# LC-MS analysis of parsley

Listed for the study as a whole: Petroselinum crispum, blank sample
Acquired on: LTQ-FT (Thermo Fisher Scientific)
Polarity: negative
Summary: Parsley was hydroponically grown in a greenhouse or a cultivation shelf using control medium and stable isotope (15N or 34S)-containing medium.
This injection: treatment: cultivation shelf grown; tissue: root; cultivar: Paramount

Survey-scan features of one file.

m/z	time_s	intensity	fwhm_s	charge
531.415	579	1.3e4	46	-
560.908	581	4.0e4	46	1
843.363	581	1.3e4	23	-
911.518	584	1.3e4	33	1
1073.324	584	1.3e4	35	-
845.528	584	1.2e4	40	-
787.372	586	2.7e4	39	-
872.858	586	2.1e4	35	-
618.894	586	2.0e4	48	-
931.347	586	1.6e4	33	2
818.365	586	1.5e4	27	-
875.356	586	1.5e4	35	-
803.369	586	1.2e4	12	-
729.381	588	2.8e4	44	-
559.409	588	2.6e4	30	-
716.383	588	2.4e4	40	-
646.893	588	2.1e4	44	2
943.846	588	1.7e4	35	2
929.849	588	1.7e4	42	-
600.903	588	1.6e4	18	-
1343.903	588	1.5e4	44	-
476.920	588	1.3e4	44	-
788.870	590	4.5e4	44	-
888.354	590	3.1e4	33	1
659.393	590	2.9e4	37	-
1074.824	590	2.8e4	37	-
1016.834	590	2.2e4	40	-
660.392	590	2.1e4	44	-
960.341	590	2.1e4	42	2
903.352	590	2.0e4	40	-
275.957	590	2.0e4	50	-
717.382	590	1.9e4	42	2
889.853	590	1.8e4	30	-
958.343	590	1.7e4	37	-
1075.324	590	1.6e4	27	-
1102.820	590	1.5e4	28	-
274.963	590	1.5e4	34	-
272.955	590	1.5e4	9	-
986.839	590	1.5e4	32	-
603.401	590	1.4e4	44	-
904.850	590	1.3e4	44	-
959.842	592	4.1e4	40	1
816.866	592	3.6e4	40	2
758.877	592	3.4e4	39	-
750.211	592	3.4e4	46	-
843.863	592	3.1e4	46	-
390.935	592	3.0e4	56	-
588.405	592	2.9e4	35	-
831.864	592	2.8e4	40	-
544.912	592	2.2e4	44	-
158.978	592	2.1e4	58	-
816.367	592	2.0e4	39	-
1036.497	592	1.7e4	17	-
675.389	592	1.3e4	39	-
807.201	592	1.2e4	39	-
845.862	593	4.8e4	42	-
773.374	593	4.3e4	37	2
759.876	593	3.7e4	44	2
644.895	593	3.4e4	44	2
930.847	593	2.8e4	33	-
900.853	593	2.3e4	40	-
946.344	593	1.9e4	32	2
560.408	593	1.7e4	35	-
789.370	593	1.7e4	37	2
158.979	593	1.7e4	28	-
1044.830	593	1.6e4	26	-
960.509	593	1.3e4	24	3
806.202	593	1.3e4	20	-
541.900	593	1.3e4	48	-
950.176	593	1.2e4	33	-
901.853	595	3.7e4	37	2
786.872	595	3.6e4	44	-
845.362	595	2.9e4	44	1
887.854	595	2.8e4	40	-
987.839	595	2.4e4	35	1
874.856	595	2.4e4	42	-
1072.824	595	2.2e4	42	-
842.863	595	2.1e4	44	-
886.855	595	2.1e4	37	-
615.401	595	2.0e4	48	-
814.867	595	2.0e4	44	-
540.900	595	1.9e4	28	-
715.883	595	1.9e4	40	-
1187.805	595	1.6e4	39	1
658.393	595	1.6e4	44	-
1348.941	595	1.4e4	46	-
895.843	595	1.3e4	24	-
1075.823	595	1.3e4	35	-
617.898	596	6.2e4	48	-
731.380	596	4.3e4	44	2
831.364	596	3.5e4	37	-
590.900	596	3.5e4	44	1
616.400	596	3.0e4	40	1
844.363	596	2.9e4	44	-
832.862	596	2.6e4	10	-
829.864	596	2.6e4	33	2
659.893	596	2.4e4	33	-
601.902	596	2.4e4	37	-
716.883	596	2.3e4	35	1
967.332	596	1.9e4	17	-
